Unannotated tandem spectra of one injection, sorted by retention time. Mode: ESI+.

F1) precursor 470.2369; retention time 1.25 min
#Peak m/z,intensity
244.133,1.00
455.244,0.99
152.057,0.97
187.107,0.92
112.051,0.76
361.690,0.70
362.180,0.69
427.239,0.69
141.100,0.63
147.074,0.62
456.250,0.60
97.030,0.59
86.060,0.55
171.076,0.55
214.130,0.44
411.240,0.41
136.063,0.39
263.073,0.38
298.167,0.36
197.101,0.34
234.120,0.34
297.996,0.34

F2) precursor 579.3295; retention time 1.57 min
#Peak m/z,intensity
416.264,1.00
253.169,0.90
84.081,0.85
396.217,0.62
247.109,0.58
263.175,0.55
86.095,0.50
293.111,0.46
378.092,0.45
103.055,0.42
268.149,0.42
270.195,0.42
235.118,0.40
427.664,0.40
112.090,0.38
271.086,0.38
186.061,0.37
323.142,0.37
200.093,0.36
374.360,0.35
382.209,0.35
398.186,0.35

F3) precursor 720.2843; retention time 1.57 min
#Peak m/z,intensity
720.287,1.00
645.234,0.24
402.153,0.14
615.235,0.13
256.094,0.11
412.197,0.11
242.125,0.11
448.094,0.10
304.114,0.10
324.112,0.10
662.220,0.10
217.077,0.09
438.510,0.09
179.023,0.09
335.065,0.09
702.254,0.09
272.164,0.08
512.402,0.08
415.218,0.08
499.216,0.08
189.083,0.08
533.236,0.08

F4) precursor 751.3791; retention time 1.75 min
#Peak m/z,intensity
751.378,1.00
526.292,0.22
384.177,0.20
155.079,0.16
389.082,0.13
691.308,0.12
515.241,0.12
275.093,0.11
314.872,0.11
610.287,0.11
86.096,0.10
441.047,0.10
393.164,0.10
390.123,0.09
331.165,0.09
379.212,0.09
721.291,0.09
381.157,0.09
145.068,0.09
287.996,0.09
471.119,0.09
633.492,0.09

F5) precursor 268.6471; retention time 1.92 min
#Peak m/z,intensity
211.145,1.00
183.149,0.27
120.081,0.12
98.058,0.08
253.166,0.05
175.119,0.04
212.148,0.04
166.124,0.03
84.080,0.03
182.170,0.03
86.096,0.02
255.115,0.02
184.153,0.02

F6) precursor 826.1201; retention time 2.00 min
#Peak m/z,intensity
622.030,1.00
188.070,0.31
623.036,0.20
205.099,0.17
189.073,0.07
624.046,0.04
558.019,0.04
207.075,0.03
170.024,0.02
498.951,0.02
581.243,0.02
318.130,0.02
443.170,0.02
519.997,0.02
474.664,0.02
533.517,0.02
557.192,0.02
371.718,0.02
541.025,0.02

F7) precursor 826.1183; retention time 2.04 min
#Peak m/z,intensity
622.030,1.00
188.071,0.30
205.097,0.13
623.033,0.12
189.073,0.04
146.060,0.02

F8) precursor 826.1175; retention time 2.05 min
#Peak m/z,intensity
622.029,1.00
188.071,0.48
623.030,0.16
205.097,0.15
189.076,0.04
540.007,0.03
146.061,0.03
624.031,0.02

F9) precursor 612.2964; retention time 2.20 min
#Peak m/z,intensity
286.138,1.00
456.212,0.29
171.078,0.25
189.088,0.17
287.142,0.14
129.104,0.13
343.166,0.13
457.218,0.12
213.061,0.08
143.082,0.07
369.142,0.07
442.235,0.06
247.122,0.06
579.147,0.06
311.129,0.06
499.743,0.06
590.044,0.06
260.186,0.06
556.188,0.05
397.128,0.05
239.115,0.05
550.228,0.05

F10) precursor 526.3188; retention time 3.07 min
#Peak m/z,intensity
229.157,1.00
86.095,1.00
367.212,0.86
231.171,0.68
120.081,0.63
292.173,0.60
183.149,0.54
354.694,0.53
411.232,0.51
310.192,0.49
472.756,0.41
116.069,0.38
340.150,0.36
155.081,0.35
279.136,0.35
251.145,0.33
341.146,0.33
346.134,0.33
407.818,0.33
293.161,0.32
340.699,0.31
341.707,0.31

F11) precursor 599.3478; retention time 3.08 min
#Peak m/z,intensity
360.192,1.00
263.140,0.56
361.195,0.21
296.197,0.11
197.130,0.10
264.142,0.09
444.249,0.07
230.113,0.06
169.134,0.06
395.267,0.06
325.188,0.05
331.162,0.05
397.245,0.05
101.069,0.04
496.314,0.04
362.199,0.04
298.178,0.03
195.112,0.03
86.096,0.03
396.271,0.03
426.232,0.03
212.102,0.02

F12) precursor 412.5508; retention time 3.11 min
#Peak m/z,intensity
86.096,1.00
120.079,0.64
407.199,0.27
396.700,0.21
406.705,0.20
346.172,0.17
332.168,0.15
140.072,0.15
395.688,0.15
360.189,0.14
375.199,0.14
324.162,0.13
351.677,0.13
358.180,0.13
263.142,0.12
400.693,0.12
367.187,0.11
407.696,0.11
408.194,0.11
324.659,0.10
119.080,0.09
225.094,0.09

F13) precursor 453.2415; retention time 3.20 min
#Peak m/z,intensity
120.080,1.00
166.086,0.86
227.101,0.50
326.171,0.47
217.134,0.46
245.127,0.38
199.108,0.21
298.180,0.15
268.163,0.13
171.113,0.12
143.115,0.12
397.210,0.12
229.151,0.12
358.203,0.11
102.056,0.10
197.128,0.09
121.083,0.09
246.133,0.08
387.251,0.08
167.086,0.08
244.124,0.08
305.080,0.08

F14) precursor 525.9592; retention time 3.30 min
#Peak m/z,intensity
86.096,1.00
116.070,0.91
187.144,0.49
215.141,0.37
251.155,0.28
366.171,0.21
117.073,0.20
110.070,0.18
310.218,0.17
364.230,0.15
466.303,0.14
211.142,0.13
411.258,0.13
185.164,0.12
187.104,0.12
512.258,0.12
120.082,0.12
460.166,0.12
304.223,0.11
143.125,0.11
312.149,0.10
279.150,0.10

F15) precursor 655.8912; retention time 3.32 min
#Peak m/z,intensity
360.193,1.00
263.140,0.38
361.197,0.17
126.053,0.08
197.128,0.08
557.329,0.06
264.145,0.06
215.142,0.06
169.132,0.05
296.200,0.05
397.251,0.05
268.167,0.05
459.259,0.04
427.286,0.04
86.094,0.04
212.104,0.04
539.316,0.04
509.332,0.03
195.118,0.03
309.228,0.03
213.154,0.03
326.243,0.03

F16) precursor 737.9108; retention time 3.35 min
#Peak m/z,intensity
229.155,1.00
86.096,0.24
187.143,0.18
330.166,0.14
215.141,0.10
230.157,0.10
326.208,0.09
312.156,0.07
608.305,0.07
737.914,0.06
251.150,0.05
366.179,0.05
552.373,0.05
479.260,0.05
461.291,0.05
709.314,0.04
331.165,0.04
169.134,0.04
187.108,0.04
401.236,0.03
110.069,0.03
197.131,0.03

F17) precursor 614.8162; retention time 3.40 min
#Peak m/z,intensity
86.097,1.00
189.124,0.94
249.161,0.76
136.075,0.75
417.172,0.66
277.155,0.43
502.271,0.38
530.255,0.36
440.212,0.28
218.141,0.26
398.174,0.26
286.151,0.25
278.167,0.22
333.055,0.22
227.102,0.22
217.135,0.21
146.065,0.20
512.262,0.19
609.322,0.19
496.991,0.18
87.100,0.17
242.151,0.17

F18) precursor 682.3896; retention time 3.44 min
#Peak m/z,intensity
360.194,1.00
263.138,0.40
361.198,0.33
213.125,0.31
453.241,0.26
653.368,0.22
230.116,0.17
454.253,0.17
340.159,0.16
365.213,0.15
296.193,0.12
594.318,0.12
610.342,0.12
545.795,0.11
618.340,0.11
323.136,0.11
654.365,0.10
173.126,0.10
136.073,0.09
647.360,0.09
252.135,0.09
183.148,0.09

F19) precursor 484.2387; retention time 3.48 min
#Peak m/z,intensity
171.149,1.00
460.227,0.34
411.190,0.33
177.105,0.32
410.685,0.31
474.217,0.30
474.713,0.24
418.692,0.23
376.151,0.22
199.144,0.21
245.128,0.20
172.149,0.18
385.167,0.18
380.671,0.17
361.166,0.17
397.858,0.16
256.160,0.15
350.045,0.15
180.105,0.14
232.030,0.14
257.097,0.14
196.099,0.13

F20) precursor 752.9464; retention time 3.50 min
#Peak m/z,intensity
360.195,1.00
263.137,0.41
361.200,0.30
264.140,0.11
729.928,0.10
751.442,0.08
430.703,0.08
331.175,0.08
371.239,0.07
472.878,0.07
747.952,0.07
455.251,0.07
593.231,0.07
624.040,0.07
727.929,0.07
731.950,0.07
357.182,0.07
392.222,0.06
507.227,0.06
213.123,0.06
560.248,0.06
722.025,0.06

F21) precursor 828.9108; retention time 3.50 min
#Peak m/z,intensity
358.197,1.00
227.105,0.56
228.113,0.20
521.261,0.18
136.079,0.18
643.296,0.17
645.010,0.14
663.356,0.14
454.225,0.14
439.229,0.14
566.294,0.14
199.110,0.13
418.883,0.13
419.124,0.13
568.785,0.13
807.425,0.13
443.198,0.12
470.960,0.12
466.134,0.12
679.326,0.12
782.310,0.12
254.156,0.12

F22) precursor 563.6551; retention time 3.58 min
#Peak m/z,intensity
229.153,1.00
86.098,0.42
215.136,0.41
230.154,0.38
110.072,0.27
187.146,0.19
197.124,0.18
138.067,0.17
251.149,0.17
142.124,0.16
282.210,0.12
449.263,0.12
84.045,0.11
431.219,0.11
258.108,0.10
342.237,0.10
376.282,0.10
559.266,0.10
316.874,0.10
268.094,0.10
307.848,0.10
345.160,0.10

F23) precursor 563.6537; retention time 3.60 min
#Peak m/z,intensity
229.155,1.00
187.143,0.34
215.140,0.29
197.129,0.26
86.098,0.24
110.071,0.15
217.093,0.15
251.147,0.15
230.154,0.13
289.140,0.13
390.120,0.11
425.174,0.11
322.068,0.11
396.190,0.11
100.947,0.10
311.047,0.10
417.188,0.10
169.136,0.10
192.101,0.10
405.689,0.10
396.713,0.10
453.943,0.10

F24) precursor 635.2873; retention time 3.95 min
#Peak m/z,intensity
247.076,1.00
219.080,0.42
104.053,0.27
540.759,0.22
120.082,0.21
346.134,0.21
619.274,0.19
449.691,0.18
611.780,0.17
199.111,0.17
622.028,0.16
249.071,0.16
432.517,0.16
227.181,0.15
484.901,0.14
481.865,0.14
520.745,0.14
533.919,0.14
520.594,0.14
504.478,0.13
174.058,0.13
475.125,0.13

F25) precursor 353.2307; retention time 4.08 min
#Peak m/z,intensity
353.229,1.00
313.949,0.15
267.093,0.14
333.976,0.12
223.154,0.11
122.032,0.11
225.169,0.11
212.922,0.10
297.991,0.10
121.990,0.09
147.119,0.09
222.894,0.09
294.029,0.09
334.176,0.09
256.838,0.09
117.077,0.09
173.133,0.08
288.111,0.08
308.179,0.08
81.070,0.08
204.937,0.08
336.225,0.08

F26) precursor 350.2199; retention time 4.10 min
#Peak m/z,intensity
263.030,1.00
217.928,0.80
84.958,0.76
206.931,0.67
249.969,0.66
100.972,0.61
326.090,0.61
281.197,0.60
283.021,0.60
80.947,0.59
138.986,0.57
250.933,0.57
293.043,0.57
296.045,0.57
245.037,0.56
305.164,0.56
150.135,0.54
195.133,0.54
258.882,0.53
96.080,0.50
160.949,0.50
278.215,0.47

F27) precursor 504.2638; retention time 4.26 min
#Peak m/z,intensity
504.264,1.00
486.266,0.17
468.230,0.05
333.012,0.04
487.254,0.04
478.286,0.03
311.134,0.03
300.119,0.03
319.966,0.03
400.166,0.03
413.276,0.03
422.044,0.03
438.528,0.03
121.065,0.02
207.856,0.02
318.769,0.02
99.988,0.02
344.993,0.02
440.256,0.02
159.075,0.02
298.101,0.02
468.166,0.02

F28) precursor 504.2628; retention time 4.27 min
#Peak m/z,intensity
504.264,1.00
486.249,0.21
136.934,0.08
468.259,0.07
90.977,0.07
442.249,0.07
317.772,0.07
443.656,0.07
226.023,0.06
385.393,0.06
427.995,0.06
497.234,0.06
232.132,0.06
337.184,0.06
416.234,0.06
186.111,0.05
298.941,0.05
394.020,0.05
310.101,0.05
469.246,0.05
360.059,0.05
115.959,0.05

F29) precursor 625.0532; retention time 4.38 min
#Peak m/z,intensity
622.029,1.00
623.031,0.18
540.006,0.13
477.989,0.05
558.018,0.04
455.987,0.03
393.971,0.03

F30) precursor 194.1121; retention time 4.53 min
#Peak m/z,intensity
135.044,1.00
107.048,0.31
93.035,0.08
136.929,0.07
149.906,0.06
161.900,0.06
188.922,0.06
158.030,0.05
101.938,0.05
178.918,0.05
190.969,0.05
92.056,0.05
108.051,0.05
167.917,0.04
169.133,0.04
109.924,0.03

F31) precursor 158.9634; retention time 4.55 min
#Peak m/z,intensity
102.092,1.00
103.094,0.20
104.948,0.18
142.996,0.15
117.936,0.15
130.043,0.14
97.009,0.12

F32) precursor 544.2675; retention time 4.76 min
#Peak m/z,intensity
544.271,1.00
287.885,0.17
462.945,0.17
529.317,0.15
325.868,0.14
187.057,0.14
440.273,0.13
323.224,0.12
359.065,0.12
439.946,0.12
481.163,0.11
266.939,0.11
285.887,0.11
278.862,0.10
348.936,0.10
398.847,0.10
428.919,0.10
179.058,0.10
334.902,0.10
526.249,0.10
315.119,0.10
366.992,0.10

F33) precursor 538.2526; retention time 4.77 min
#Peak m/z,intensity
538.248,1.00
520.237,0.41
184.071,0.39
502.230,0.15
217.086,0.09
461.040,0.08
319.882,0.08
372.068,0.08
185.083,0.07
356.945,0.07
164.929,0.07
393.131,0.07
266.956,0.07
488.718,0.07
353.898,0.06
336.033,0.06
336.236,0.06
98.087,0.06
360.083,0.05
468.350,0.05
335.257,0.05
523.282,0.05

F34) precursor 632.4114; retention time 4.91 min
#Peak m/z,intensity
355.263,1.00
356.267,0.30
465.253,0.26
373.275,0.24
447.245,0.15
357.270,0.07
374.278,0.07
466.260,0.06
431.276,0.06
448.247,0.06
483.261,0.06
337.256,0.05
419.263,0.03
410.258,0.03
437.273,0.03
247.167,0.03
410.760,0.02
401.255,0.02
484.264,0.02
338.255,0.02
245.149,0.02

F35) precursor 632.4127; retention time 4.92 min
#Peak m/z,intensity
355.262,1.00
465.253,0.28
373.276,0.23
356.264,0.22
431.277,0.16
447.241,0.13
466.258,0.10
374.274,0.06
483.262,0.06
448.248,0.05
337.251,0.04
429.233,0.03
245.151,0.03
410.754,0.03
357.269,0.03
319.243,0.03
484.264,0.03
428.268,0.02
213.163,0.02
259.170,0.02
227.156,0.02

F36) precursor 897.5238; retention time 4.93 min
#Peak m/z,intensity
489.235,1.00
490.236,0.25
491.233,0.22
431.278,0.12
355.261,0.09
454.269,0.08
856.542,0.07
453.262,0.06
447.241,0.06
465.254,0.05
80.948,0.04
432.283,0.04
596.869,0.03
820.588,0.03
373.267,0.03
492.237,0.03
659.404,0.03
659.879,0.03
337.194,0.03
652.398,0.03
702.888,0.03
356.262,0.03

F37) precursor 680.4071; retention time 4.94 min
#Peak m/z,intensity
355.263,1.00
373.275,0.23
356.263,0.20
374.276,0.10
428.265,0.10
632.912,0.09
447.242,0.09
437.276,0.09
465.263,0.08
545.209,0.07
466.279,0.06
273.182,0.05
338.251,0.05
632.394,0.04
259.182,0.04
594.995,0.04
633.425,0.04
477.768,0.04
584.006,0.04
419.262,0.04
431.281,0.04
429.283,0.04

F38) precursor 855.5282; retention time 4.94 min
#Peak m/z,intensity
855.532,1.00
465.255,0.91
447.239,0.54
483.265,0.32
466.247,0.18
449.243,0.16
432.286,0.15
355.259,0.13
409.167,0.07
449.286,0.07
716.832,0.07
299.105,0.06
653.381,0.06
323.147,0.06
414.303,0.05
465.197,0.05
468.264,0.05
166.057,0.05
431.275,0.05
448.237,0.05
427.207,0.05
435.250,0.05

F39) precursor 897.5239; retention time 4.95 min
#Peak m/z,intensity
489.233,1.00
491.238,0.40
453.259,0.27
431.281,0.24
490.246,0.21
856.527,0.11
492.234,0.09
432.277,0.09
855.535,0.08
355.260,0.07
861.555,0.06
454.272,0.06
697.827,0.05
453.221,0.05
862.569,0.05
597.138,0.04
357.193,0.04
634.094,0.04
602.346,0.04
841.310,0.04
858.534,0.04
313.264,0.04

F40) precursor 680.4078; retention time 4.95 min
#Peak m/z,intensity
355.264,1.00
356.265,0.32
373.276,0.24
465.252,0.22
428.271,0.09
641.314,0.09
374.285,0.09
632.414,0.08
651.385,0.07
623.915,0.07
337.250,0.07
633.408,0.07
401.244,0.05
651.876,0.05
448.247,0.05
652.367,0.04
332.118,0.04
641.125,0.04
319.246,0.04
419.254,0.04
477.252,0.04
616.279,0.04

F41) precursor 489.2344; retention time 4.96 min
#Peak m/z,intensity
465.256,1.00
447.240,0.97
431.277,0.85
337.255,0.35
466.263,0.30
483.257,0.29
453.260,0.26
411.225,0.25
355.270,0.24
454.262,0.19
447.732,0.19
80.949,0.16
429.229,0.16
213.059,0.15
433.241,0.15
418.665,0.14
201.164,0.13
241.192,0.13
123.083,0.12
484.204,0.12
338.067,0.12
335.083,0.11

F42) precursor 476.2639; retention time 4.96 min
#Peak m/z,intensity
355.262,1.00
465.258,0.45
447.238,0.42
356.263,0.34
448.242,0.18
466.258,0.14
429.235,0.11
337.248,0.11
473.298,0.08
467.267,0.08
456.250,0.07
432.273,0.07
245.163,0.07
322.100,0.07
355.220,0.07
140.067,0.06
263.924,0.06
302.227,0.06
261.187,0.05
196.920,0.05
373.272,0.05
411.229,0.05

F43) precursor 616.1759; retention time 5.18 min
#Peak m/z,intensity
616.176,1.00
413.971,0.36
540.010,0.34
455.979,0.34
331.959,0.22
184.889,0.20
418.991,0.18
558.014,0.17
494.013,0.17
392.346,0.16
477.993,0.16
274.926,0.15
358.950,0.15
502.172,0.15
532.022,0.15
133.971,0.14
404.803,0.14
444.867,0.14
425.084,0.13
342.193,0.13
103.005,0.13
291.017,0.13

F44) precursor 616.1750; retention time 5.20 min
#Peak m/z,intensity
540.015,1.00
616.173,0.84
558.013,0.67
557.164,0.62
455.982,0.44
413.979,0.35
331.954,0.31
99.985,0.24
528.005,0.24
124.037,0.23
519.035,0.23
295.860,0.23
508.975,0.23
393.979,0.22
182.970,0.21
216.911,0.21
263.163,0.19
374.302,0.19
211.025,0.19
225.910,0.18
253.173,0.18
382.897,0.18

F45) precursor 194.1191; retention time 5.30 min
#Peak m/z,intensity
135.044,1.00
107.047,0.45
194.117,0.18
188.965,0.10
136.047,0.09
147.942,0.08
150.931,0.07
120.942,0.05

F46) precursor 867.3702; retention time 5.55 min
#Peak m/z,intensity
453.168,1.00
454.170,0.45
455.170,0.19
686.546,0.13
366.864,0.12
157.086,0.11
300.104,0.11
708.573,0.10
703.203,0.09
394.898,0.09
376.882,0.08
437.190,0.08
729.987,0.08
511.127,0.08
678.891,0.08
232.122,0.07
353.069,0.07
461.948,0.07
745.168,0.07
259.099,0.07
759.607,0.07
291.071,0.07

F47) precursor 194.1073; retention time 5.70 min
#Peak m/z,intensity
135.043,1.00
107.050,0.54
136.047,0.21
116.934,0.10
156.967,0.08
100.078,0.07
79.051,0.07
131.948,0.07
131.976,0.07
149.061,0.07
187.964,0.07
173.926,0.06
134.069,0.06
154.016,0.05
176.895,0.05
118.919,0.05
110.928,0.04
135.018,0.04
186.933,0.04
168.946,0.03
133.065,0.03

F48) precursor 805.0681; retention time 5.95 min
#Peak m/z,intensity
415.282,1.00
416.286,0.22
433.293,0.17
608.419,0.07
357.279,0.06
608.921,0.05
434.296,0.04
417.289,0.02

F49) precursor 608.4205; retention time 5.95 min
#Peak m/z,intensity
357.278,1.00
358.282,0.25
449.258,0.19
467.264,0.14
431.248,0.13
412.277,0.05
339.271,0.05
450.265,0.05
468.271,0.05
432.251,0.04
359.287,0.04
243.211,0.04
403.269,0.03
215.182,0.03
275.200,0.03
608.423,0.03
135.117,0.03
394.261,0.03
229.198,0.02
261.189,0.02
421.273,0.02

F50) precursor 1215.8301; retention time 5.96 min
#Peak m/z,intensity
823.539,1.00
824.544,0.51
825.545,0.14
431.257,0.08
826.552,0.03
827.538,0.02
829.552,0.02

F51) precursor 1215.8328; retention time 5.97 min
#Peak m/z,intensity
823.540,1.00
824.543,0.44
825.542,0.12
431.254,0.05
829.555,0.04
437.262,0.03
826.543,0.03
627.388,0.03

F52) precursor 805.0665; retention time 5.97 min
#Peak m/z,intensity
415.282,1.00
416.286,0.23
433.293,0.18
357.280,0.08
608.420,0.06
608.922,0.05
434.297,0.04
417.287,0.04
358.284,0.02

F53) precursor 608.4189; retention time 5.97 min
#Peak m/z,intensity
357.279,1.00
358.282,0.21
449.257,0.21
431.246,0.12
467.271,0.07
412.272,0.05
339.273,0.04
403.266,0.04
432.253,0.04
275.201,0.04
608.419,0.03
195.139,0.03
215.180,0.03
394.267,0.03
403.773,0.03
247.168,0.03
161.130,0.03
429.233,0.03
221.154,0.03
105.073,0.02
359.289,0.02
590.911,0.02

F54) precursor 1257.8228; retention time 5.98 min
#Peak m/z,intensity
473.240,1.00
475.240,0.30
474.244,0.26
865.536,0.09
476.240,0.05
866.536,0.03
830.556,0.03
867.533,0.03

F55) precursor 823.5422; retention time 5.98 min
#Peak m/z,intensity
823.539,1.00
627.892,0.16
467.276,0.11
449.261,0.10
627.392,0.09
431.269,0.09
415.279,0.07
437.189,0.07
447.241,0.06
437.232,0.06
450.274,0.06
582.375,0.05
821.542,0.05
285.058,0.04
629.895,0.04
693.747,0.04
196.142,0.04
435.861,0.04
628.426,0.03
759.959,0.03
453.242,0.03
470.074,0.03

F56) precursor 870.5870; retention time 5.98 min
#Peak m/z,intensity
337.274,1.00
478.292,0.78
475.239,0.55
338.278,0.24
479.294,0.22
460.276,0.17
476.241,0.15
474.243,0.15
627.393,0.14
437.270,0.14
473.245,0.13
676.386,0.11
429.212,0.11
306.286,0.10
839.536,0.10
95.086,0.09
439.188,0.09
80.947,0.09
480.301,0.09
357.273,0.09
464.170,0.08
461.283,0.08

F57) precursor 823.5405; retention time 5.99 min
#Peak m/z,intensity
823.539,1.00
467.271,0.17
431.247,0.16
627.396,0.16
449.259,0.15
609.894,0.07
451.265,0.07
619.870,0.06
627.893,0.06
654.861,0.06
432.272,0.05
808.477,0.05
549.321,0.05
434.297,0.05
437.258,0.05
582.379,0.05
468.264,0.05
574.299,0.05
601.392,0.05
803.770,0.05
429.199,0.04
163.150,0.04

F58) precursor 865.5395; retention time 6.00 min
#Peak m/z,intensity
473.239,1.00
474.246,0.37
475.235,0.25
80.948,0.12
437.269,0.10
478.291,0.10
388.656,0.07
473.285,0.06
825.541,0.06
449.251,0.06
475.792,0.05
266.129,0.05
606.845,0.05
861.426,0.05
648.635,0.04
664.070,0.04
136.068,0.04
670.892,0.04
425.096,0.04
476.283,0.04
505.666,0.04
850.521,0.04

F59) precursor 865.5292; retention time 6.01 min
#Peak m/z,intensity
473.241,1.00
475.241,0.43
474.248,0.25
476.294,0.23
475.787,0.21
80.948,0.15
437.263,0.13
826.534,0.12
82.945,0.11
104.106,0.09
520.346,0.09
357.278,0.09
646.886,0.08
825.545,0.08
289.162,0.07
823.539,0.07
399.221,0.07
460.809,0.07
476.248,0.07
477.297,0.07
744.675,0.06
290.151,0.06

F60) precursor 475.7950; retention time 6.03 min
#Peak m/z,intensity
280.148,1.00
449.257,0.95
289.153,0.71
184.070,0.52
431.246,0.49
80.948,0.46
432.240,0.46
415.281,0.42
337.277,0.41
240.099,0.39
475.792,0.38
437.265,0.30
467.267,0.28
140.067,0.27
473.236,0.25
450.251,0.25
104.105,0.24
468.272,0.23
413.239,0.23
355.215,0.22
338.212,0.20
467.296,0.20

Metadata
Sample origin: Enterococcus faecalis
Instrument: maXis
Sample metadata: material: bacterial culture; time: 72 h anaerobic incubation; extract: methanol; strain: Enterococcus faecalis ERV103; method: polar C18 reverse phase, positive ESI, maXis Q-ToF; medium: fecal culture medium with bile salts
Title: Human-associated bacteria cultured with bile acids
